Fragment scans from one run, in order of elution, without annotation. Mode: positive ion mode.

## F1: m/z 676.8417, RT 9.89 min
158.9608 14
197.0812 16
200.9521 30
226.9498 68
226.9922 17
244.9867 16
270.9723 16
294.9463 16
305.1324 16
311.9068 16
336.0021 16
336.9269 100
362.9286 45
378.9031 15
401.9488 21
404.9167 57
430.8813 19
469.9205 17
472.9076 49
473.8964 19
500.3775 17
537.9120 21
540.8912 27
551.4275 18
607.4409 15
608.8810 17
650.8580 14
651.8892 16

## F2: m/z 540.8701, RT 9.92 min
129.9892 9
135.0049 7
158.9623 36
164.8654 5
179.0966 7
190.9738 8
197.9729 11
200.9512 100
201.0932 3
201.9605 8
202.9545 6
211.0370 6
226.9646 11
252.8701 8
271.0534 8
291.8909 8
292.8710 7
294.8770 7
294.9351 11
306.8687 6
334.9695 8
336.9247 4
359.1424 8
446.3060 5
451.3021 7
474.1998 7
475.3923 8
497.2691 7

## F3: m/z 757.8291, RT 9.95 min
158.9664 18
184.0735 32
200.9531 17
226.9498 100
227.9497 19
228.9532 15
270.9729 15
353.0915 19
362.9245 20
416.9862 16
430.9057 16
432.9155 30
472.8867 15
476.3508 16
482.9671 20
488.8706 33
489.8889 20
554.8697 15
556.3802 14
557.0658 21
622.8773 14
687.1357 15
691.5038 17
693.8633 21
702.8381 17
744.8243 18
749.4725 14
755.4915 29

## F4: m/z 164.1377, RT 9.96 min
49.9938 5
91.0516 7
104.0485 6
106.0679 5
107.0750 9
118.0636 8
119.0695 7
120.0837 13
121.0861 8
122.0957 7
133.0892 6
133.9595 6
134.0967 74
135.1038 100
136.1090 7
146.0893 5
147.0944 8
148.1134 23
148.1701 3
149.1201 23
150.1217 8
151.1207 8
164.1411 17

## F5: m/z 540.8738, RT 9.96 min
90.9756 11
121.0622 14
129.9884 9
140.9587 9
158.9604 23
174.9397 11
192.9067 13
197.9814 9
198.9598 12
200.8563 11
200.9521 100
201.9493 14
202.9631 11
218.9623 10
226.9509 33
228.9568 9
236.2348 12
265.9574 21
266.9637 10
270.9716 12
298.9201 12
315.0808 11
362.9429 11
406.3477 9
426.1482 9
475.8049 11
479.6850 9
539.2686 13

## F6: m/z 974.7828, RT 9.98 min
129.9949 13
158.9608 33
226.9500 50
227.9494 13
242.9320 12
294.9325 14
296.9902 12
362.9263 47
364.9276 14
377.3123 12
378.8796 16
430.9127 100
431.9243 12
432.9175 15
465.9255 18
478.8409 15
498.8980 26
500.9104 15
566.8844 33
568.8826 13
630.8326 12
634.8787 30
640.6223 11
702.8599 21
718.8760 20
771.0462 13
829.8981 12
872.8243 18

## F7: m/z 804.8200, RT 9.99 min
226.9511 100
227.9555 14
228.9513 16
258.9130 17
294.9325 15
343.1717 13
362.9306 18
375.9104 16
414.3144 18
430.9227 20
462.8762 22
464.8564 14
469.9204 14
472.9106 14
474.2445 15
495.8425 14
498.8827 19
498.9249 15
528.8300 14
530.9465 15
561.8604 18
566.8955 12
599.8691 20
608.9181 15
634.8427 13
721.4877 14
783.8755 13
801.5522 19

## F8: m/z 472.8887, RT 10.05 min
129.9828 48
134.9992 33
158.9719 24
189.1101 30
197.9775 50
200.9551 100
201.9625 40
226.9504 61
232.9298 48
249.1519 37
315.1190 35
363.1775 28
381.2022 42
397.2838 41
407.2826 32
408.2832 21
441.3170 41
470.3076 26
471.2576 34
471.3527 29

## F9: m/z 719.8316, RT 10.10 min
129.9934 15
175.9525 13
216.9153 12
226.9514 100
242.9222 16
243.9427 24
265.0236 12
265.9640 12
310.9317 56
313.9560 13
336.9208 21
362.9381 27
378.9174 16
379.9135 16
393.3050 12
404.9144 16
430.9103 12
466.2181 14
469.9382 14
472.8894 16
514.8842 11
515.7638 13
516.8898 12
519.3451 12
594.8769 15
604.9523 12
605.4418 12
651.4528 12

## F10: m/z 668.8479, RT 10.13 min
158.9665 31
173.0761 20
216.9413 17
226.9489 100
249.1501 12
259.1370 12
260.9042 16
294.9384 23
295.1648 12
311.2953 12
328.8935 14
329.2328 12
360.9709 12
362.9210 23
368.9739 13
378.9103 14
385.2315 16
399.1434 13
402.9455 14
430.9199 22
431.3535 14
431.9116 12
434.9113 12
535.3345 14
570.8633 16
593.8376 13
598.3223 14
666.7690 13

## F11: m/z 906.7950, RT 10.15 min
158.9641 21
226.9508 63
228.9514 14
265.9670 12
294.9386 22
343.1829 14
362.9266 60
430.1313 11
430.9099 100
431.9121 19
432.9023 21
446.9005 16
498.9012 43
498.9630 12
500.8983 15
535.3719 12
545.8432 10
566.8884 41
632.8589 12
634.8736 11
636.2930 10
673.8699 12
702.8643 10
703.8657 13
819.6281 12
836.8270 11
838.8292 12
903.5343 10

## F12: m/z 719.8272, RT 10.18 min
129.9866 11
158.9672 15
175.9630 12
200.9486 13
226.9497 100
242.9230 20
243.9389 23
294.9376 29
310.0014 14
310.9112 11
312.9130 11
312.9729 13
324.9897 11
362.9312 16
364.9373 14
378.9048 13
379.9134 23
419.3408 11
430.9252 12
447.8983 12
448.9055 12
486.9097 11
492.3217 11
498.8872 11
513.3982 12
551.3344 11
558.3237 11
706.7465 13

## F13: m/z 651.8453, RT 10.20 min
106.0481 13
129.9937 13
158.9639 49
159.0667 15
174.9497 18
200.9504 15
226.9498 100
242.9411 15
243.9370 38
244.9416 11
245.9573 12
267.1148 16
270.9786 15
289.0979 13
289.2535 18
308.8506 14
311.9381 15
326.8987 12
336.9258 17
362.9219 14
363.0057 12
404.9191 25
409.3161 16
465.2187 12
469.9222 12
648.2837 14
649.4395 14
649.4883 14

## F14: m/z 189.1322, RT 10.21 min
91.0556 16
93.0550 16
119.0719 13
119.9988 5
131.0554 15
134.0979 100
135.1049 12
136.1063 17
146.0907 11
147.0996 13
148.1104 14
149.1190 28
150.1225 11
158.0968 11
159.1043 10
160.1155 17
161.1037 10
173.1042 15
174.0967 13
174.1197 15
176.1932 7

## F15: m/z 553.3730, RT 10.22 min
129.9891 19
136.1132 17
158.9612 20
158.9888 10
198.0244 16
200.9570 21
209.0827 14
216.9225 12
226.9500 60
227.9593 15
244.8410 9
268.9359 10
313.1815 100
313.2262 11
314.1823 25
324.1514 10
325.1913 10
336.9276 18
347.0695 10
347.7891 18
393.3018 12
396.9254 11
400.8922 12
415.1424 13
443.2112 13
495.3921 14
550.6536 13
551.3495 23

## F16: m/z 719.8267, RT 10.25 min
139.0120 18
158.9630 18
203.0631 19
216.9225 20
226.9496 100
227.9560 20
237.1083 22
243.9455 35
244.9839 18
294.9400 17
305.0633 18
311.0291 18
311.9412 21
336.9319 17
338.9398 20
340.9123 24
351.2152 20
362.9251 21
375.9264 19
378.9214 18
379.9172 40
404.9209 23
432.9638 18
469.3303 17
493.1084 18
499.2570 18
582.8716 20
655.4874 18

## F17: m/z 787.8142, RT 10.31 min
158.9619 23
184.0730 19
200.9429 18
200.9626 18
205.0856 19
226.9504 100
242.9679 22
307.1996 18
310.9237 20
311.9264 19
336.9300 28
362.9283 32
378.9167 31
379.9148 29
380.1036 17
405.1609 18
446.9091 23
447.9121 31
473.9229 20
488.8866 17
514.8968 17
517.3818 24
541.8741 18
582.8701 19
606.9107 19
648.5749 17
651.8480 20
729.5150 19

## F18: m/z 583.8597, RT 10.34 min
158.9619 27
197.9772 13
216.9220 21
226.9520 100
239.9677 14
242.9208 34
243.0573 17
243.9398 15
265.9715 13
284.9041 16
311.9334 13
354.8998 13
362.9248 18
378.9014 16
379.9094 16
380.9063 18
411.1346 15
420.8763 17
421.9099 12
430.8953 14
447.9237 17
461.1674 13
464.8674 13
472.9043 18
498.4453 15
499.3654 16
511.8728 16
519.2637 13

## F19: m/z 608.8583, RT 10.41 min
106.9495 7
197.9738 14
200.9533 40
200.9870 8
216.9332 10
226.9505 38
242.9326 10
265.9623 25
266.9714 10
268.9491 8
296.9428 7
336.9252 100
337.9238 8
355.0900 7
362.9258 10
379.9036 6
401.9392 8
404.9108 47
405.9148 16
405.9644 7
406.9514 8
408.9734 8
447.9005 10
472.9036 7
473.9147 8
533.9877 7
540.3252 8
573.8121 10

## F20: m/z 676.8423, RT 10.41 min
129.9849 16
134.9986 16
151.1336 16
200.9535 100
226.9518 56
227.9531 17
242.9282 18
243.9448 15
265.9597 52
268.9424 16
308.8606 14
323.1916 13
333.9558 13
336.9272 43
338.9349 15
363.9348 18
367.4131 13
371.8860 18
384.1592 18
403.0705 16
404.9185 26
431.9046 13
472.9129 15
583.8813 14
599.8877 17
605.3643 16
612.8299 14
621.3380 16

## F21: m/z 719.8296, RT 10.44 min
129.9863 14
158.9628 21
164.9168 17
190.9384 17
216.9216 16
226.9536 100
227.9494 15
230.9398 14
242.9232 66
243.9325 22
265.9894 15
294.9328 16
297.9956 17
311.9317 20
336.9255 21
362.9280 26
378.9081 31
379.9021 15
398.8491 22
401.9473 16
430.9128 16
447.9006 27
448.9427 16
540.8821 19
586.8552 20
608.8733 16
650.4868 17
677.7906 17

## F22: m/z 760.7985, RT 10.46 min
150.1320 18
158.9653 16
184.0745 33
197.0702 18
226.9488 100
227.9632 20
238.1820 14
265.9655 19
270.9725 16
294.9260 16
297.2477 15
350.9242 16
352.8987 30
354.8949 16
362.9213 29
364.9449 14
393.2856 16
404.9151 29
418.9293 16
420.8982 15
421.9049 26
423.0658 17
430.9110 16
484.2697 18
487.8456 14
494.5543 15
537.8894 15
557.8819 14

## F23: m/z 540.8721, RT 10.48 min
129.9878 17
130.9664 15
133.9807 12
158.9685 54
197.9709 25
200.9496 100
201.9473 15
202.9497 13
210.0734 13
212.8168 12
218.1217 18
226.9501 30
259.9327 10
265.9572 15
270.9727 14
271.1234 13
299.2929 12
302.9882 11
346.0983 12
393.2223 13
402.2995 10
409.2226 14
420.3156 12
470.3397 13
498.2836 17
499.3815 16
515.8861 10
520.4707 16

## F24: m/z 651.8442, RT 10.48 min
158.9621 21
174.9361 11
175.9552 11
200.9502 9
202.9582 13
216.9506 13
226.9489 100
242.9275 10
243.9410 31
247.0879 11
252.8743 12
312.9097 9
336.9152 14
355.1948 13
362.9283 12
377.7769 12
378.0129 13
378.3380 12
378.9112 10
394.8894 10
395.2256 10
420.8870 10
421.3281 10
421.9165 9
430.9155 19
462.8812 13
472.9026 11
649.4266 12

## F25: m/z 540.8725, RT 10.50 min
90.9800 13
129.9847 26
134.9992 13
158.9689 13
162.9404 13
171.0928 15
173.0770 8
175.9504 12
176.9735 13
181.0822 10
197.9784 13
200.9507 100
201.9563 12
226.9505 20
241.0446 9
243.9422 16
244.9441 14
265.9664 12
267.9614 10
270.9996 12
310.9247 13
336.9271 23
378.9277 9
383.2361 14
400.2833 9
475.3219 18
538.4166 12
539.2906 9

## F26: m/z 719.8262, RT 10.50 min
90.9819 21
158.9655 28
205.1192 14
226.9536 100
227.9506 18
239.9644 14
242.9238 26
243.9385 15
247.0948 15
265.9658 14
268.9396 18
270.9815 20
294.9406 30
315.9525 17
333.9492 16
336.9390 18
338.9282 17
362.9298 23
378.9241 21
383.0803 16
394.3134 13
395.9155 17
401.9254 13
420.9331 17
466.2196 15
588.5179 15
591.5005 18
658.6061 14

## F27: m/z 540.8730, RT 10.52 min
129.9905 12
158.9654 22
175.9558 10
197.1324 9
197.9753 9
198.9808 9
200.9534 100
226.9520 31
234.8894 9
243.9428 15
265.9616 20
266.9882 11
268.9362 9
269.0016 10
277.0647 9
278.1357 10
279.9475 8
282.2798 9
296.9881 10
320.8817 8
321.1313 8
339.1848 10
340.9795 8
349.2089 10
388.8552 9
446.8224 11
469.2584 8
539.2630 8

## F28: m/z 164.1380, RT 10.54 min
72.0221 8
72.0356 3
91.0560 9
93.0705 9
106.0584 5
115.0543 6
119.0634 7
120.0808 8
121.0888 16
122.0834 9
134.0963 60
135.1044 100
135.1423 7
136.0232 3
136.1110 23
137.1253 8
143.1751 4
147.0999 6
148.1130 25
149.1186 18
150.1213 10
151.1217 7

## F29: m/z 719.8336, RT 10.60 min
158.9631 32
197.9802 16
221.9753 20
226.9545 100
242.9297 30
243.9403 32
265.9675 19
310.9183 28
311.9333 16
336.9204 22
353.0841 19
359.8701 15
362.9311 23
378.8991 14
378.9284 21
379.9222 31
379.9828 15
381.0932 14
389.0363 22
393.2912 14
430.9142 23
432.9161 23
445.9569 15
446.9073 17
515.4140 13
602.4958 14
655.4802 14
675.2590 13

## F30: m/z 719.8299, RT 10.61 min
90.9760 9
136.1130 9
158.9592 17
200.9535 10
226.9506 100
242.9230 12
243.9336 10
244.9714 9
265.9751 9
294.9477 9
362.9328 21
378.9111 8
379.9099 16
380.0082 9
396.8811 8
404.9232 9
420.8788 9
430.9082 11
446.9051 11
451.2236 9
472.9008 9
473.8924 9
497.2667 9
509.1415 10
519.0912 9
598.8445 17
624.8147 10
631.5834 8

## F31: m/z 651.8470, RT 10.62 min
107.9694 23
158.9637 19
161.0857 14
200.9512 24
216.9095 15
218.9160 22
226.9520 100
242.9225 29
243.9380 25
244.9154 13
265.9606 31
270.9726 17
310.9193 18
310.9624 17
333.9518 18
362.9331 15
376.8761 15
379.9112 13
409.2064 18
420.8992 15
447.2333 14
447.8943 13
498.8922 18
503.4768 15
522.3019 13
608.3788 18
633.3301 15
649.4430 18

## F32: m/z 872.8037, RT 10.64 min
90.9795 15
226.9516 100
294.9358 17
362.9283 44
395.8735 14
398.9601 14
430.9092 46
447.8930 14
460.9208 14
498.9035 24
501.4545 18
531.8864 13
540.8969 16
566.9088 14
596.8865 17
602.8627 17
633.3533 16
634.8634 15
642.1635 13
666.8535 14
669.1755 17
673.8788 16
702.8485 14
734.8313 16
763.0089 16
770.8979 18
773.8602 14
827.3589 14

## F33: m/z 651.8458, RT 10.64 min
200.9472 15
220.9281 22
226.9510 100
227.9462 18
233.0342 20
242.9264 19
244.9364 15
263.2601 23
266.9606 18
277.1656 18
310.9193 16
336.9397 16
354.8861 16
362.9280 34
378.8092 15
379.9139 29
380.9465 16
423.1833 15
430.9218 40
465.2248 20
466.2555 25
468.8892 16
470.9297 20
546.4932 17
584.3553 16
589.6205 19
609.3591 16
649.9585 20

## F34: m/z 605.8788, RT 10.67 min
129.9846 11
148.9762 11
158.9635 34
176.9733 13
197.9784 14
198.9547 12
200.9521 100
200.9871 16
209.0798 11
226.9516 61
243.9481 20
265.9604 71
336.9258 19
344.1282 15
362.9334 12
374.2079 14
401.3027 15
403.2026 13
435.2407 12
439.1815 15
459.4201 14
469.1499 13
475.3126 12
497.4050 11
535.4331 11
565.4339 11
569.8768 14
603.4234 13

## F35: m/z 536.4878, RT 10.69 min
106.0728 8
107.0836 8
109.0989 7
128.9523 8
129.9882 12
133.1015 8
158.9645 14
175.1463 8
177.1643 10
195.0868 8
200.9507 7
223.9631 9
226.9575 8
233.0874 10
233.2337 9
250.2536 11
257.2709 8
262.2519 100
263.2559 30
264.2574 14
265.9657 15
280.2605 43
281.3011 9
282.2812 9
343.1808 7
488.4720 7
494.3792 8
533.3640 11

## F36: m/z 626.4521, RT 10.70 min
107.9669 13
129.9926 14
144.9332 11
158.9613 13
200.9537 20
216.9174 32
218.9188 11
219.0199 9
226.9499 41
228.9554 11
239.9677 14
267.0827 11
271.1801 11
284.9109 10
286.9569 9
330.8943 10
362.9303 15
410.8683 17
420.8763 12
434.8830 14
472.8956 17
558.4830 100
559.4948 30
560.4713 11
563.8510 9
568.2828 13
572.8416 10
624.6728 9

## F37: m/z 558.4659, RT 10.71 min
150.9840 15
158.9650 23
159.9685 20
172.9531 20
200.9412 24
216.0746 10
216.9224 85
217.9216 12
218.9183 18
219.0924 18
226.9493 100
228.1299 20
230.9309 18
243.0592 14
272.8592 25
298.9207 14
336.9475 20
349.2667 22
353.1567 18
354.8942 24
355.3217 14
368.9321 19
412.7966 19
430.0609 19
434.8741 14
475.8797 13
501.4686 14
515.3792 16

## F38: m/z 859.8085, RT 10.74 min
158.9656 13
197.9704 17
226.9513 100
228.9600 15
258.8966 14
265.9601 14
294.9390 32
323.2012 13
325.1541 16
326.9760 13
362.9300 27
382.0778 18
447.9021 13
472.9013 22
515.8802 20
558.8400 16
566.9564 13
584.9378 19
587.8679 13
608.8830 13
652.8387 15
652.8743 17
724.9656 17
735.8624 16
795.4002 15
820.1110 14
857.8599 15
858.1956 28

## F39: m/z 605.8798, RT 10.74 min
124.8935 13
129.9861 42
142.9387 16
158.9629 41
172.1086 13
197.9726 15
200.9510 100
206.0883 12
217.0145 13
226.9512 62
227.1598 12
242.9193 13
265.9634 22
268.9609 13
294.1432 12
301.9179 12
305.0868 14
306.8866 13
336.9280 30
362.9281 12
430.9028 14
433.2111 13
473.3299 16
524.8735 13
540.8416 16
572.7094 18
602.5402 14
603.4701 14

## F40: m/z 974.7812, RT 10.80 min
158.9635 12
226.9528 67
240.9486 12
242.9235 11
244.9563 10
268.8642 10
294.9387 28
296.0932 12
336.9340 13
354.8997 9
362.9245 35
364.9305 10
430.9117 100
432.9314 12
490.7345 14
498.8962 42
498.9712 12
564.6725 12
566.8862 69
567.9070 17
575.4633 12
582.8821 12
634.8699 65
702.8643 50
705.8701 11
770.8497 14
770.9879 11
774.8442 10

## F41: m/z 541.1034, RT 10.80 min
129.9937 9
132.9854 9
158.9638 9
159.9690 11
177.1587 10
200.9501 100
226.9497 26
243.9420 15
243.9731 8
265.9645 16
270.9764 8
277.1869 10
283.1528 8
283.2834 7
299.0112 9
310.9219 8
311.9183 8
320.8598 11
336.9377 9
344.9779 9
366.1976 9
380.8085 8
390.2687 9
467.2467 8
476.3416 8
479.2605 9
479.8881 7
539.1005 7

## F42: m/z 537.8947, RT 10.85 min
129.9861 22
147.0653 11
150.1219 12
158.9646 26
197.9778 24
198.9517 17
200.9488 100
201.9553 12
209.0444 9
226.9472 53
232.9128 17
252.8768 12
261.1881 12
263.1247 11
264.9226 14
265.9607 23
268.9610 11
294.9356 12
300.9125 10
310.9196 11
315.9048 9
336.9143 11
348.8983 10
350.8191 12
453.0041 12
535.2723 9
535.3225 11
535.4246 11

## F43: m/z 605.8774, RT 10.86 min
158.9608 22
197.9720 20
200.9505 98
203.1278 12
218.9214 19
221.9707 17
226.9499 100
236.9729 12
255.2909 12
263.1118 15
265.9586 53
268.9643 12
295.1510 13
298.9033 14
319.2243 13
333.1769 13
336.9262 43
362.9250 15
401.2135 16
404.9213 14
465.2208 17
467.2103 13
511.4061 13
528.8615 12
537.4453 11
582.3561 14
603.4119 22
603.5335 13

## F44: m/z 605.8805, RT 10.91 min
129.9891 10
130.9939 14
137.1321 17
158.9612 12
200.9516 100
226.9524 81
227.9537 16
227.9833 14
230.0554 15
239.9671 13
242.9079 13
243.9450 22
265.9605 20
266.9650 10
267.9838 14
268.9229 14
294.9265 12
298.3061 18
301.8984 10
307.1703 15
315.1884 16
331.2013 12
336.2147 12
336.9286 54
362.9258 11
418.3478 12
515.8868 15
602.5329 10

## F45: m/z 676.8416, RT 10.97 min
115.0797 18
158.9661 22
200.9516 22
226.9517 37
242.9201 17
244.9187 14
265.9601 51
266.9778 16
268.9357 21
269.9647 15
270.9793 22
333.9630 14
336.8825 18
336.9285 100
362.9313 38
396.9369 21
401.9364 48
402.9346 14
404.9193 55
405.9212 18
430.9195 26
431.9193 15
464.1968 13
472.8996 34
473.9118 14
515.9045 19
540.8815 16
664.9375 16

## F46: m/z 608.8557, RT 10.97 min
129.9887 12
132.9852 14
158.9666 19
200.9517 100
202.9810 11
221.9744 16
226.9516 50
227.9546 14
233.0350 15
239.1045 12
243.9398 17
265.9606 30
267.0558 13
268.9417 18
274.1895 15
294.9365 12
307.1422 19
320.8773 13
336.9302 19
337.9207 13
338.9348 12
339.0044 12
369.2158 13
430.8960 11
447.9073 26
541.1535 15
543.3037 11
606.4517 13

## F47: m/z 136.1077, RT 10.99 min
65.9116 3
91.0555 4
93.0706 3
94.0643 7
95.0929 4
103.0546 4
104.0484 3
105.0580 4
106.0643 19
107.0722 9
107.0954 2
108.0840 3
117.0591 5
118.0626 4
119.0722 3
119.9460 4
120.0806 44
121.0883 100
122.0906 12
122.8469 3
122.9396 2
124.0720 3
134.0970 21
136.1115 37

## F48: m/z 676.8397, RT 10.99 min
198.9545 20
200.9481 20
226.9494 60
256.9599 21
265.9576 100
268.9328 25
270.9953 16
336.9269 71
338.9595 24
362.9228 17
363.9223 16
401.9337 16
402.9294 16
404.9127 39
430.9081 34
434.8904 16
437.1708 16
447.8908 22
470.9258 22
472.8863 46
473.1699 16
473.9104 25
484.8602 19
515.8759 15
516.8753 20
533.3839 16
592.2770 16
673.3783 15

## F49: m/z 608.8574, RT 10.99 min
129.9899 13
158.9675 32
200.9516 96
226.9504 34
243.9348 17
249.1500 14
265.9609 57
270.9789 14
334.9447 13
336.9266 100
337.9427 18
338.9558 14
339.0364 12
362.9230 19
401.9404 12
402.9654 12
404.9175 48
405.9111 12
430.9077 13
446.9041 12
448.9174 12
472.9037 24
514.9090 19
543.1074 13
606.3617 14
606.4156 13
606.5317 14
606.8911 15

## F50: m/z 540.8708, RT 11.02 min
129.9819 26
135.0006 20
158.9617 32
181.0760 16
197.9749 19
200.9508 100
202.9862 16
203.2046 7
223.1318 10
226.9477 27
226.9831 11
228.1059 9
243.9474 6
247.9611 16
265.9633 20
266.9870 14
269.0689 15
276.9342 10
295.1102 16
296.9113 15
316.2236 14
325.1293 12
336.9256 17
343.0611 7
374.8693 5
448.2855 17
539.2651 7
539.3252 11

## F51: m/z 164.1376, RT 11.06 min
93.0720 8
114.0592 4
115.0518 7
117.0714 9
118.0629 5
120.0797 38
121.0889 5
134.0954 67
135.1036 100
135.1719 3
136.1067 23
137.1084 5
138.1754 3
146.0965 12
148.1101 12
149.1201 30
150.1200 5
153.0797 5

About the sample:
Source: Acropora yongei
Acquired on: maXis
Study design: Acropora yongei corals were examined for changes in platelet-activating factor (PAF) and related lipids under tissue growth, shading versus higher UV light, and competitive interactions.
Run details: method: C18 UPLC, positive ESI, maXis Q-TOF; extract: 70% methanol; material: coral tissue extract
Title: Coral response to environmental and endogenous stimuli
